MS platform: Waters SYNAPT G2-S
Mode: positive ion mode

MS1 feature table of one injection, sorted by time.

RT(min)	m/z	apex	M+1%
9.32	355.133	3.0e2	-
9.35	148.012	4.7e2	13
9.37	477.265	5.6e2	-
9.37	352.197	4.6e2	-
9.37	98.976	3.3e2	-
9.38	291.138	3.8e2	-
9.38	463.246	4.2e2	-
9.39	149.008	3.7e2	-
9.39	479.261	3.7e2	-
9.39	231.637	3.6e2	-
9.39	408.215	3.4e2	-
9.39	434.239	3.3e2	-
9.40	302.197	5.7e2	30
9.40	268.162	4.8e2	-
9.42	493.260	3.4e2	-
9.43	262.162	3.8e2	-
9.44	200.128	3.4e2	-
9.44	254.164	3.1e2	-
9.44	463.250	4.4e2	-
9.45	449.232	5.0e2	-
9.45	230.053	5.5e2	-
9.45	232.139	3.0e2	-
9.46	262.163	3.7e2	-
9.47	291.137	3.1e2	-
9.47	254.165	3.0e2	-
9.48	352.198	5.5e2	-
9.51	254.165	4.6e2	-
9.52	344.208	3.1e2	-
9.54	355.130	4.8e2	-
9.57	213.161	3.0e2	-
9.58	408.225	4.8e2	-
9.58	434.234	5.1e2	-
9.59	279.093	3.9e2	-
9.59	352.196	3.4e2	-
9.61	477.261	5.3e2	-
9.61	268.162	5.0e2	-
9.61	189.058	6.0e2	-
9.61	408.216	4.4e2	-
9.64	493.259	3.3e2	-
9.64	478.264	4.3e2	-
9.65	291.139	3.6e2	-
9.65	165.022	5.2e2	-
9.67	231.637	5.4e2	-
9.67	255.172	3.6e2	-
9.67	148.014	5.2e2	-
9.67	434.237	3.3e2	-
9.68	254.166	3.3e2	-
9.68	231.635	6.0e2	-
9.69	279.094	3.9e2	-
9.69	355.133	3.4e2	-
9.69	433.256	3.0e2	-
9.71	98.976	4.4e2	-
9.71	434.234	5.1e2	-
9.72	262.162	4.4e2	-
9.73	352.197	4.6e2	-
9.75	449.229	4.4e2	-
9.76	408.220	5.0e2	-
9.79	165.023	3.7e2	-
9.81	448.247	3.2e2	-
9.82	268.162	4.9e2	-
9.82	493.257	4.4e2	-
9.82	254.165	3.3e2	-
9.83	268.164	3.5e2	-
9.84	463.252	3.6e2	-
9.84	434.239	3.4e2	-
9.84	434.235	5.4e2	-
9.85	231.637	5.7e2	47
9.85	148.013	5.7e2	-
9.85	479.243	3.0e2	-
9.86	408.226	3.4e2	-
9.87	255.170	3.5e2	-
9.88	493.262	3.4e2	-
9.88	449.232	4.9e2	-
9.89	148.014	3.5e2	-
9.89	478.262	3.4e2	-
9.90	231.638	4.8e2	-
9.90	231.632	3.1e2	-
9.91	325.195	3.2e2	-
9.91	238.136	4.1e2	-
9.92	254.163	4.0e2	-
9.92	393.205	3.3e2	-
9.96	262.162	4.2e2	-
9.96	148.013	5.5e2	-
9.96	535.315	3.2e2	35
9.97	268.161	5.5e2	-
9.97	434.240	4.2e2	-
9.98	230.056	3.4e2	-
9.98	478.271	3.3e2	-
9.98	408.226	5.5e2	-
9.99	493.258	5.0e2	-
9.99	349.181	3.4e2	-
10.02	262.162	4.9e2	44
10.03	478.262	4.5e2	-
10.03	352.200	4.0e2	-
10.04	448.251	3.2e2	-
10.04	408.222	6.0e2	-
10.04	148.014	4.9e2	-
10.06	352.198	5.5e2	-
10.06	393.205	3.1e2	-
10.08	238.137	3.5e2	-
